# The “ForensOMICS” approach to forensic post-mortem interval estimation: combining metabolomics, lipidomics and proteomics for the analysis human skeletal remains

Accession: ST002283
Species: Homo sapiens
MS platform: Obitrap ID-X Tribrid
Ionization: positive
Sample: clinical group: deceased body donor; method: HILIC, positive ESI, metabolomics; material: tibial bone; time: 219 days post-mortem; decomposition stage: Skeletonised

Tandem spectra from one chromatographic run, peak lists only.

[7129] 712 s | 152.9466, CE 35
Mass,relative abundance
74.0751,81
90.0662,82
108.0438,100
108.9726,90

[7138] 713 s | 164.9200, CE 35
Mass,relative abundance
59.7960,78
60.2750,77
62.9815,88
69.4810,70
75.4365,74
80.6081,78
98.5344,82
154.4696,85
158.1656,84
164.9198,100

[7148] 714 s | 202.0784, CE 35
Mass,relative abundance
58.0647,7
80.9598,4
86.0960,8
86.1179,4
93.9461,3
155.9643,4
202.0770,100

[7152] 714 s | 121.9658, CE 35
Mass,relative abundance
93.0570,100
94.0646,82

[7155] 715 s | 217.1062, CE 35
Mass,relative abundance
54.0317,44
80.9475,100
111.0436,86
147.0495,48
155.0701,98
173.0793,51
174.0624,50
180.1258,58
217.1041,96

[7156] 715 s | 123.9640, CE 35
Mass,relative abundance
113.5595,97
116.8647,97
120.3129,100

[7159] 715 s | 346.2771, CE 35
Mass,relative abundance
75.0257,49
80.9476,24
93.0361,90
117.0726,52
124.0400,22
252.8825,21
269.2065,25
286.2194,33
304.2289,100
312.3139,21

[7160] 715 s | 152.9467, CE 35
Mass,relative abundance
66.0357,92
77.1061,73
104.9705,92
108.0439,84
134.1507,88
139.0777,100

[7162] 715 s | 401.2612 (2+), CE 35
Mass,relative abundance
89.0593,58
133.0853,78
147.3472,48
147.3553,100
147.3653,70
147.3754,59
173.4626,85
200.0423,53
282.8831,53
382.4654,64

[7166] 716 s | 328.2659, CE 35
Mass,relative abundance
75.0257,31
89.0593,20
93.0362,43
98.9837,100
117.0723,27
122.8311,15
189.0012,13
214.2414,14
223.2128,14
284.0157,14

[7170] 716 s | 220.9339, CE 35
Mass,relative abundance
54.5366,16
57.5022,15
57.7504,15
64.5486,14
90.9762,100
135.3834,14
144.2448,13
173.4579,29
173.4649,20
191.3015,15

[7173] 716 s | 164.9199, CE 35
Mass,relative abundance
56.0590,94
58.5609,95
62.2529,100
67.9756,82
85.3262,99
96.5323,84
123.6505,88
153.1457,89

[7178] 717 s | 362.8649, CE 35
Mass,relative abundance
164.9199,100
198.0693,56
268.1707,60
294.0045,58

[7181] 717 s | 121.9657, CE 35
Mass,relative abundance
55.9926,85
93.0570,83
94.0645,100
96.9841,77

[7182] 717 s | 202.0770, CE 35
Mass,relative abundance
60.4388,3
77.2203,3
83.1646,3
86.0959,9
145.4045,3
156.3174,3
171.7134,3
173.4578,10
192.4223,3
202.0769,100

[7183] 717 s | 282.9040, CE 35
Mass,relative abundance
77.0163,32
89.0592,100
189.0951,28
256.9841,32

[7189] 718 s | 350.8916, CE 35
Mass,relative abundance
63.0722,54
90.9761,100
104.1005,67
156.8327,60
224.2610,67

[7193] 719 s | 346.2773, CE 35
Mass,relative abundance
75.0256,74
93.0361,100
112.9451,20
117.0727,24
160.9342,17
224.8365,17
226.1055,17
286.2193,49
293.7645,17
304.2293,76

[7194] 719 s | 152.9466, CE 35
Mass,relative abundance
56.9855,71
78.0995,74
79.8941,71
105.1051,75
108.0439,100
125.0958,71

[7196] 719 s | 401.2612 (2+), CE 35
Mass,relative abundance
147.3369,55
147.3443,60
147.3542,100
147.3629,86
147.3729,65
173.4615,98
335.5036,51
620.5342,58
683.4202,56
709.0820,57

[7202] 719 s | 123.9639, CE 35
Mass,relative abundance
52.7017,79
79.2693,100
83.9190,87
105.6423,81
109.7134,86
114.6359,90

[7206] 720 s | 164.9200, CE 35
Mass,relative abundance
63.2220,86
74.9648,94
86.1708,84
95.2672,83
97.7189,91
118.2722,100
129.5296,87
134.7643,95
146.8048,86
164.9196,91

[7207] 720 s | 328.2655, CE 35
Mass,relative abundance
75.0255,31
93.0361,70
98.9837,100
117.0724,22
190.0437,16
226.8262,15
283.1726,20

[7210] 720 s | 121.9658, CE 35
Mass,relative abundance
85.9611,74
89.1243,72
94.0646,100
109.1499,78

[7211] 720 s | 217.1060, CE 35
Mass,relative abundance
80.9474,51
83.0488,51
111.0434,50
123.0070,33
151.8721,30
173.9611,31
206.2335,38
217.1044,100

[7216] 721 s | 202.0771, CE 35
Mass,relative abundance
52.9729,3
148.0746,3
149.0649,3
202.0770,100

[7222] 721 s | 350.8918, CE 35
Mass,relative abundance
136.6333,16
153.1701,18
164.8614,17
173.4582,100
303.3892,17

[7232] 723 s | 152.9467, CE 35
Mass,relative abundance
74.0368,63
96.0297,66
107.1385,67
108.0438,100

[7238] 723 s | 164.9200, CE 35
Mass,relative abundance
57.6833,82
69.8270,77
112.2822,88
141.1855,100
164.9195,95

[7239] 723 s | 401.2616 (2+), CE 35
Mass,relative abundance
133.0851,88
147.3503,46
147.3597,100
147.3680,47
147.3772,45
154.2375,38
173.4597,77
177.1116,49
294.2270,36
536.1052,42

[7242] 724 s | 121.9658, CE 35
Mass,relative abundance
59.8944,77
64.9893,86
73.0406,84
93.0569,100

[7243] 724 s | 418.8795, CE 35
Mass,relative abundance
71.0852,25
74.3121,20
119.7883,19
149.0225,92
173.4628,100
181.7132,20
268.4298,22
291.4908,18
306.6029,25
337.6409,17

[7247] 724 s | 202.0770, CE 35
Mass,relative abundance
52.1847,4
60.7991,3
62.3810,3
72.9381,3
113.0350,4
156.6885,3
173.4613,23
202.0770,100

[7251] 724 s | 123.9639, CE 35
Mass,relative abundance
61.5326,67
64.2428,70
64.2960,68
70.2576,75
90.6205,75
108.1632,100
109.1105,75
119.2013,72
119.4029,64
121.1039,64

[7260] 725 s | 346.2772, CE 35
Mass,relative abundance
75.0256,73
93.0362,97
110.9028,21
117.0725,63
201.8499,20
298.1724,20
304.2291,100

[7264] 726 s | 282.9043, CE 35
Mass,relative abundance
80.9603,50
89.0591,100
101.9371,54
169.0688,53
170.7879,46
234.2604,44

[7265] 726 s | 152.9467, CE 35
Mass,relative abundance
79.9770,69
108.0441,100
125.0698,89
148.8813,74

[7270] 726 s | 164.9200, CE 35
Mass,relative abundance
54.3555,100
69.9149,75
70.7856,85
71.5946,83
71.6208,87
95.6889,92
102.1085,75
102.6924,77
146.9492,71
148.3456,93

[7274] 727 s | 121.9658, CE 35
Mass,relative abundance
59.0254,78
61.9890,88
74.9256,93
93.0569,100
106.0859,97

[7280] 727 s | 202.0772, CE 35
Mass,relative abundance
58.0676,3
65.0032,3
74.0143,4
202.0770,100

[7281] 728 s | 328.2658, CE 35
Mass,relative abundance
75.0257,26
89.0593,32
93.0363,43
97.0852,16
98.9837,100
117.0725,35
118.0482,16
278.2237,15
283.1735,18

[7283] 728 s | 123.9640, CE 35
Mass,relative abundance
97.9757,100
112.0388,90

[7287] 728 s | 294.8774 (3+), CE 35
Mass,relative abundance
164.9197,100
173.4568,67
173.4648,66
237.9873,38
238.9803,36
277.2154,38
300.3058,38
541.5460,37
834.9457,42
846.2983,43

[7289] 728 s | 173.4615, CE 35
Mass,relative abundance
71.0587,88
88.0753,91
102.0646,90
167.0498,100

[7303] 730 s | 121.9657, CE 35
Mass,relative abundance
53.9977,75
62.9286,100
78.9022,81

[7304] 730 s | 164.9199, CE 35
Mass,relative abundance
50.6611,50
51.3264,50
56.7867,61
63.1667,59
84.6011,57
105.7035,46
106.3931,57
109.3350,67
115.6868,64
164.9198,100

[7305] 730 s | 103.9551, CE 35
Mass,relative abundance
50.6687,37
56.5753,38
58.0649,90
62.9287,100
65.1740,38
82.4419,34
87.0629,42
93.4011,34
99.4596,40
102.3844,35

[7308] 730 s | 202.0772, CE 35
Mass,relative abundance
64.9614,4
87.1201,3
125.0069,3
173.9148,3
202.0769,100

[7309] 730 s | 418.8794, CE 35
Mass,relative abundance
71.0851,100
85.1006,37
90.9759,49
97.9329,30
149.0228,95
164.0831,37
192.0813,30
233.1136,29
270.7371,29
278.7607,37

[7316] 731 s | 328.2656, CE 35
Mass,relative abundance
69.0828,13
89.0594,20
93.0362,51
98.9837,100
117.0729,13
283.1742,19

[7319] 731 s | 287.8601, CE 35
Mass,relative abundance
65.8140,18
67.9941,17
76.6610,18
92.5784,19
105.7320,20
173.4621,100
175.5784,18
179.6968,20
236.4199,18
281.2809,19

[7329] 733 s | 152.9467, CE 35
Mass,relative abundance
59.9132,83
79.0816,88
130.0160,100
143.1541,84

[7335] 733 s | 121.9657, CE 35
Mass,relative abundance
62.9287,100
64.9906,62
64.9930,63
93.0569,77
94.0646,67

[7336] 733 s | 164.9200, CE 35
Mass,relative abundance
52.2163,39
53.5949,45
59.1111,54
78.3565,41
84.9591,43
92.6134,42
111.1380,48
111.2646,41
164.9196,100

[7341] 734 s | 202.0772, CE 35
Mass,relative abundance
84.0825,3
87.8754,3
115.0028,3
123.8341,3
202.0768,100

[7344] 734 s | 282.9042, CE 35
Mass,relative abundance
85.0243,69
89.0592,100
89.9406,65
133.0852,75
189.0140,61
205.1649,68

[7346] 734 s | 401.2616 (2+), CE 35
Mass,relative abundance
133.0853,39
173.4646,100
203.4960,29
221.3012,31
273.9292,28
329.6261,31
419.9861,29
511.4714,33
643.7817,33
716.8450,35

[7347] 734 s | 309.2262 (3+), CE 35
Mass,relative abundance
147.3475,66
147.3567,96
147.3655,66
147.3735,71
147.3832,51
173.4607,100
188.5801,47
460.8472,52
605.9015,60
767.1761,63

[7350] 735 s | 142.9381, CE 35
Mass,relative abundance
64.9570,61
80.9413,60
97.0757,100

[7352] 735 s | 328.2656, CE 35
Mass,relative abundance
75.0257,34
89.0594,23
93.0362,52
98.9837,100
137.9527,16
145.8908,14
183.8844,14
252.9249,17
283.1744,21
308.9603,13

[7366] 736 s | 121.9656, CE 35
Mass,relative abundance
64.9833,100
84.8735,99

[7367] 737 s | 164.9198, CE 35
Mass,relative abundance
52.5932,97
53.3596,92
54.6362,97
54.6377,85
54.6620,80
72.2585,91
79.7022,100
97.1053,100
102.0060,82
138.0006,83

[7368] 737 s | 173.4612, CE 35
Mass,relative abundance
50.6963,48
57.4151,45
147.3378,45
147.3455,60
147.3560,77
147.3640,100
147.3726,75
147.3815,53
147.4238,46
173.4634,63

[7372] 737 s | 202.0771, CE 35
Mass,relative abundance
57.8960,3
102.0911,4
114.0254,3
167.9168,3
202.0770,100

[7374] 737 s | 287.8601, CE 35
Mass,relative abundance
59.2048,39
59.2225,40
71.1776,40
147.3446,57
147.3551,67
147.3631,100
147.3724,62
147.3810,49
173.4580,59
173.4653,50

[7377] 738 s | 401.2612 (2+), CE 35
Mass,relative abundance
89.0591,15
133.0854,20
173.4597,100
188.0237,15
211.8241,15
221.1367,15
276.2174,16
338.8868,15
377.6442,18
414.5356,15

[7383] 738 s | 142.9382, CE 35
Mass,relative abundance
66.8806,39
66.8965,38
67.9632,43
97.0757,100
116.0309,43

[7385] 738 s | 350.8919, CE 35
Mass,relative abundance
67.0917,100
76.9374,95
125.1329,89
159.1627,91
211.0166,92

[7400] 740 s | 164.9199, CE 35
Mass,relative abundance
54.8504,73
55.7344,75
60.9843,72
67.1821,71
82.7608,75
86.7317,68
164.9194,100

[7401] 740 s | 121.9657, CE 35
Mass,relative abundance
68.0717,46
93.0569,100
117.8755,43

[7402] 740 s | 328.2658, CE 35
Mass,relative abundance
66.0444,16
75.0256,41
93.0362,33
98.9837,100
114.1537,18
117.0724,31
149.1071,15
158.8626,15
175.1997,14
297.2387,15

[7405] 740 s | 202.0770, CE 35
Mass,relative abundance
71.9029,5
115.0108,3
125.0086,4
141.8914,3
159.9839,3
167.9685,3
168.0360,3
185.9181,3
202.0770,100

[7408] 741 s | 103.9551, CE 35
Mass,relative abundance
53.9678,41
58.0648,100
60.0803,60
62.9288,93
87.0631,39

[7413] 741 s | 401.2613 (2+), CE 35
Mass,relative abundance
89.0591,64
133.0852,94
147.3444,65
147.3543,100
147.3629,93
147.3720,65
173.4608,81
253.0356,56
352.4989,56
589.2643,57

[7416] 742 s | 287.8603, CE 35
Mass,relative abundance
59.8682,24
59.8716,23
62.3389,28
68.9780,23
70.7334,31
75.0108,23
77.3104,31
103.6495,28
173.4586,100
205.7346,25

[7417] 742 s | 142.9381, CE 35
Mass,relative abundance
53.0188,93
119.0026,88
129.0287,100
138.8275,84

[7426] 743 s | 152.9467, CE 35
Mass,relative abundance
55.3593,85
60.8373,100
65.5704,79
84.6167,87
121.4568,91
146.1810,91

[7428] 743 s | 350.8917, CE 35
Mass,relative abundance
147.3404,53
147.3492,47
147.3587,100
147.3673,71
147.3763,58
147.3846,43
158.6099,34
171.8930,36
173.4630,84
326.6263,35

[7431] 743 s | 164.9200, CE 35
Mass,relative abundance
51.3440,50
56.2163,40
57.5630,43
59.8868,40
62.7919,47
64.9824,56
75.2330,41
109.7757,43
124.1687,42
164.9194,100

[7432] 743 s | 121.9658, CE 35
Mass,relative abundance
56.8154,53
75.6265,45
80.7467,44
94.0647,100
101.7576,43
102.3303,46

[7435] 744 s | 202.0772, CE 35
Mass,relative abundance
59.0146,3
75.8967,3
76.9825,3
97.0056,3
104.9030,3
138.8172,4
169.9285,3
179.0634,3
202.0768,100

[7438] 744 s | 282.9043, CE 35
Mass,relative abundance
87.9543,35
89.0592,100
114.9609,60
133.0858,53
214.8533,37

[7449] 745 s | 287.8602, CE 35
Mass,relative abundance
84.8724,97
88.0752,86
131.1440,100
189.2025,90
238.1050,87

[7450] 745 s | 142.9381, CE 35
Mass,relative abundance
59.3475,71
60.9810,70
70.1903,72
97.0754,100

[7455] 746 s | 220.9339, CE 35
Mass,relative abundance
90.9762,100
114.0756,26
125.0764,24
184.8963,22

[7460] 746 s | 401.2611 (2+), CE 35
Mass,relative abundance
89.0593,22
133.0852,29
158.3033,20
173.4588,100
180.2676,20
202.9723,19
212.7802,22
320.6386,23
504.2596,22
525.7789,22

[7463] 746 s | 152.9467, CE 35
Mass,relative abundance
62.8718,38
107.0001,45
108.0442,40
117.3044,38
144.7209,38
147.3374,52
147.3466,61
147.3580,66
147.3666,100
147.3745,54

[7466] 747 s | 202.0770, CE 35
Mass,relative abundance
64.9607,3
171.8342,3
202.0769,100

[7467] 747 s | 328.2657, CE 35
Mass,relative abundance
75.0257,41
79.8926,15
89.0593,23
93.0360,40
98.9837,100
117.0726,22
261.9963,15
283.1740,18

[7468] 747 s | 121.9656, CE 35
Mass,relative abundance
54.0042,72
72.0258,64
76.0423,76
85.0128,69
94.0648,100

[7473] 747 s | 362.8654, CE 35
Mass,relative abundance
108.9226,39
164.9195,100
226.8891,45
236.2616,39
237.7380,39
294.8777,88
307.3138,40

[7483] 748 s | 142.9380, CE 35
Mass,relative abundance
72.0804,56
97.0755,61
112.1043,51
118.9669,100

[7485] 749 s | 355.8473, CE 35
Mass,relative abundance
146.0515,100
201.8332,73
221.7716,72
271.1302,82
315.1986,81

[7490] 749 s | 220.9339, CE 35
Mass,relative abundance
90.9762,100
100.8992,26
102.1017,26
107.0519,24
108.1440,21
125.1009,22
135.9680,24
177.0589,23
210.0916,24

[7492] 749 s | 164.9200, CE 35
Mass,relative abundance
60.0143,42
92.1091,41
93.9578,44
164.9200,100

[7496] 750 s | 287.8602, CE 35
Mass,relative abundance
92.7588,37
96.0676,38
99.9305,36
147.3465,47
147.3560,66
147.3658,100
147.3742,65
173.4609,87
216.1436,39
227.4612,43

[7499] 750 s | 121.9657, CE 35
Mass,relative abundance
62.9288,100
91.0671,78
93.0568,100

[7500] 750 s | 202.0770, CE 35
Mass,relative abundance
77.9460,3
141.8964,3
175.0235,4
202.0769,100

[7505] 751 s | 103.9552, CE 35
Mass,relative abundance
58.0648,100
60.0804,51
62.9287,96

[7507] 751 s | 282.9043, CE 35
Mass,relative abundance
76.9364,34
89.0591,100
96.0293,35
108.0499,34
145.9153,37
187.2387,37
203.8013,35
